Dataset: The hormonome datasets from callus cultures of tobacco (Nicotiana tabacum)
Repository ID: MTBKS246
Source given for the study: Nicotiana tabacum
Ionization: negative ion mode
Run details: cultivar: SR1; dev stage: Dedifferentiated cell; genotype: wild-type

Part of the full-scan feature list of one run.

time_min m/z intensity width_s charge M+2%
14.38 269.005 9.5e2 3 - -
14.40 269.067 1.8e3 4 - -
14.40 269.159 9.1e2 2 - -
14.42 263.006 2.6e4 6 - -
14.45 269.025 9.1e2 3 - -
14.45 263.105 2.7e3 7 - -
14.45 263.140 1.8e3 9 - -
14.46 268.999 2.0e3 8 - -
14.49 263.056 2.6e3 4 - -
14.49 269.067 2.6e3 2 - -
14.49 269.159 1.7e3 3 - -
14.49 269.005 1.5e3 5 - -
14.57 208.984 1.3e3 6 - -
14.58 209.014 1.2e3 6 - -
14.58 209.021 1.1e3 4 - -
14.60 214.117 9.3e4 7 - -
14.63 209.155 1.1e3 4 - -
14.63 214.072 1.5e3 5 - -
14.65 214.080 1.4e3 5 - -
14.68 214.145 3.5e5 7 - -
14.69 209.013 1.2e3 5 - -
14.71 208.985 1.5e3 7 - -
14.72 214.088 2.1e3 10 - -
14.72 214.080 1.4e3 6 - -
14.76 209.030 7.2e2 3 - -
14.77 214.051 9.5e2 3 - -
14.80 214.063 1.3e3 4 - -
14.80 214.036 8.2e2 3 - -
14.84 209.067 9.8e3 149 - -
14.84 209.155 1.3e3 11 - -
14.87 209.101 9.9e3 8 - -
14.88 208.940 2.1e3 9 - -
14.88 209.056 2.1e3 4 - -
14.92 214.109 2.4e4 8 - -
14.93 208.985 1.6e3 16 - -
14.93 209.021 9.2e2 4 - -
14.95 209.061 1.1e3 3 - -
14.95 214.063 9.4e2 2 - -
14.97 214.081 1.3e3 3 - -
14.98 209.009 3.7e3 44 - -
14.98 208.940 2.1e3 9 - -
15.00 214.087 1.1e3 3 - -
15.01 209.046 7.1e3 149 - -
15.01 209.013 1.8e3 6 - -
15.01 209.101 1.5e3 4 - -
15.05 214.072 1.1e3 3 - -
15.06 209.082 4.5e4 10 - -
15.09 209.155 1.9e3 7 - -
15.11 209.101 1.1e3 2 - -
15.13 209.013 1.3e3 3 - -
15.18 214.149 1.6e6 7 - -
15.20 214.186 2.2e3 3 - -
15.22 209.118 2.6e5 8 - -
15.25 214.036 1.2e3 2 - -
15.33 214.036 7.5e2 3 - -
15.33 209.155 2.3e3 11 - -
15.33 208.985 1.5e3 18 - -
15.36 214.146 9.2e3 3 - -
15.39 214.087 2.8e4 9 - -
15.44 209.020 8.0e2 3 - -
15.45 209.013 1.3e3 3 - -
15.46 214.073 9.1e2 2 - -
15.51 209.056 1.2e3 4 - -
15.51 214.003 1.9e3 4 - -
15.54 214.036 1.1e3 3 - -
15.56 214.063 1.2e3 14 - -
15.60 209.021 1.1e3 4 - -
15.62 209.013 1.5e3 9 - -
15.64 214.003 1.8e3 8 - -
15.67 209.013 1.7e3 2 - -
15.71 214.063 1.5e3 4 - -
15.71 214.088 1.2e3 3 - -
15.73 209.155 1.5e3 9 - -
15.74 208.940 2.3e3 28 - -
15.79 214.036 1.1e3 5 - -
15.80 209.056 1.5e3 9 - -
15.86 214.003 1.6e3 8 - -
15.88 209.095 6.0e3 91 - -
15.91 209.101 1.2e5 8 - -
15.92 214.080 1.1e3 3 - -
15.93 214.051 6.4e2 2 - -
15.96 214.182 1.2e3 4 - -
15.96 214.036 1.1e3 3 - -
15.97 209.013 1.5e3 7 - -
15.97 209.021 1.0e3 2 - -
15.98 214.088 1.1e3 3 - -
16.01 214.080 1.2e3 4 - -
16.01 214.063 1.2e3 3 - -
16.02 209.056 1.7e3 12 - -
16.03 214.003 1.6e3 6 - -
16.03 214.072 1.2e3 12 - -
16.06 214.063 1.5e3 7 - -
16.08 209.072 2.2e4 8 - -
16.10 214.081 9.3e2 2 - -
16.12 209.082 4.9e5 8 - -
16.13 209.101 2.0e5 8 - -
16.14 214.109 3.2e3 22 - -
16.16 214.088 1.1e3 4 - -
16.21 209.005 6.0e3 149 - -
16.22 214.036 9.9e2 3 - -
